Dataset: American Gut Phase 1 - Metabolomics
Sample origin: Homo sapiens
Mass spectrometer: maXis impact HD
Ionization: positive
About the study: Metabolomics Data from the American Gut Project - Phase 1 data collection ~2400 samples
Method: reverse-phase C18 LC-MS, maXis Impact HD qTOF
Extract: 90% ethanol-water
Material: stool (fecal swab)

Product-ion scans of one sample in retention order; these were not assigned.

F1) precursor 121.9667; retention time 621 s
[121.078,4]
[121.965,100]
[122.097,8]

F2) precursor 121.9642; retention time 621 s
[82.062,2]
[103.055,4]
[103.953,2]
[121.965,100]

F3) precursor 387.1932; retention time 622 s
[87.045,24]
[181.948,35]
[218.927,37]
[318.100,24]
[326.712,27]
[340.260,31]
[341.188,32]
[385.256,100]

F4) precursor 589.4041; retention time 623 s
[87.057,8]
[158.935,9]
[158.962,10]
[184.962,8]
[244.221,8]
[313.201,7]
[330.242,11]
[407.073,10]
[421.998,7]
[422.930,12]
[505.011,9]
[521.999,8]
[554.378,10]
[586.424,10]
[587.050,8]
[587.410,45]
[587.549,82]
[589.409,100]

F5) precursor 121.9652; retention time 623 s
[110.513,2]
[121.966,100]

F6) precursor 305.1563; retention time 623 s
[80.947,8]
[85.100,7]
[91.053,6]
[99.091,6]
[105.013,6]
[152.015,4]
[162.056,6]
[168.032,5]
[170.031,5]
[175.098,6]
[190.019,4]
[214.248,7]
[214.998,9]
[237.080,10]
[284.015,6]
[305.157,100]

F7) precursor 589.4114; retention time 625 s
[106.037,9]
[155.108,8]
[173.157,7]
[185.134,18]
[214.157,15]
[224.171,12]
[226.952,15]
[243.173,7]
[257.248,9]
[267.012,9]
[301.219,7]
[353.227,9]
[545.382,7]
[582.080,7]
[586.545,13]
[587.416,23]
[587.556,66]
[589.407,100]

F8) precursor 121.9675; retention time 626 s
[82.062,3]
[95.058,4]
[121.965,100]

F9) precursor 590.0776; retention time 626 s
[81.031,17]
[115.109,11]
[123.052,13]
[134.088,13]
[147.012,15]
[158.060,13]
[168.023,12]
[226.952,11]
[272.192,16]
[309.326,11]
[534.241,11]
[587.352,11]
[587.408,40]
[587.551,45]
[588.393,26]
[588.446,13]
[588.551,34]
[590.073,100]

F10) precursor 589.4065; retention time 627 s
[81.031,13]
[136.116,12]
[173.153,13]
[185.129,15]
[195.973,12]
[226.953,13]
[268.964,15]
[304.986,13]
[332.210,15]
[334.212,10]
[356.238,10]
[479.331,10]
[530.017,11]
[546.020,10]
[586.415,17]
[587.417,43]
[587.546,97]
[589.415,100]

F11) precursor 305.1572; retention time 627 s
[113.059,4]
[168.036,8]
[170.027,4]
[170.967,3]
[176.972,3]
[189.975,4]
[190.021,4]
[190.042,3]
[256.958,4]
[258.010,3]
[265.036,3]
[303.117,3]
[303.161,5]
[305.157,100]

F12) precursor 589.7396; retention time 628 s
[81.030,7]
[128.148,7]
[178.112,10]
[186.123,10]
[215.166,8]
[226.971,7]
[253.142,6]
[283.276,9]
[287.220,9]
[318.990,7]
[324.903,9]
[348.985,8]
[497.908,7]
[541.307,8]
[587.345,7]
[587.406,33]
[587.542,29]
[589.739,100]

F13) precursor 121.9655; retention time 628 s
[80.938,3]
[105.069,2]
[121.965,100]

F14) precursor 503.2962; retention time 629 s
[95.089,28]
[223.957,34]
[251.992,36]
[339.227,22]
[421.172,25]
[436.313,28]
[437.194,28]
[437.226,45]
[438.156,25]
[455.432,24]
[457.277,100]
[459.168,38]
[460.947,30]
[490.236,46]
[500.403,33]
[501.211,34]
[501.305,29]
[501.338,29]

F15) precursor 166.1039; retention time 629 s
[124.064,9]
[124.087,100]
[125.072,35]
[125.092,11]
[126.076,6]
[148.080,23]

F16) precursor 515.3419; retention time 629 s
[80.948,54]
[99.089,80]
[202.087,63]
[218.127,100]
[256.261,49]
[320.057,54]
[341.933,46]
[387.141,86]
[396.098,71]
[468.371,86]
[469.313,66]
[470.313,54]
[497.032,66]
[512.516,71]
[512.576,74]
[513.377,57]
[513.510,51]

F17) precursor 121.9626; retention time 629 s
[80.052,4]
[108.944,5]
[121.964,100]

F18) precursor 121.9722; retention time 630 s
[121.075,8]
[121.965,100]
[122.033,6]
[122.068,5]
[122.091,5]
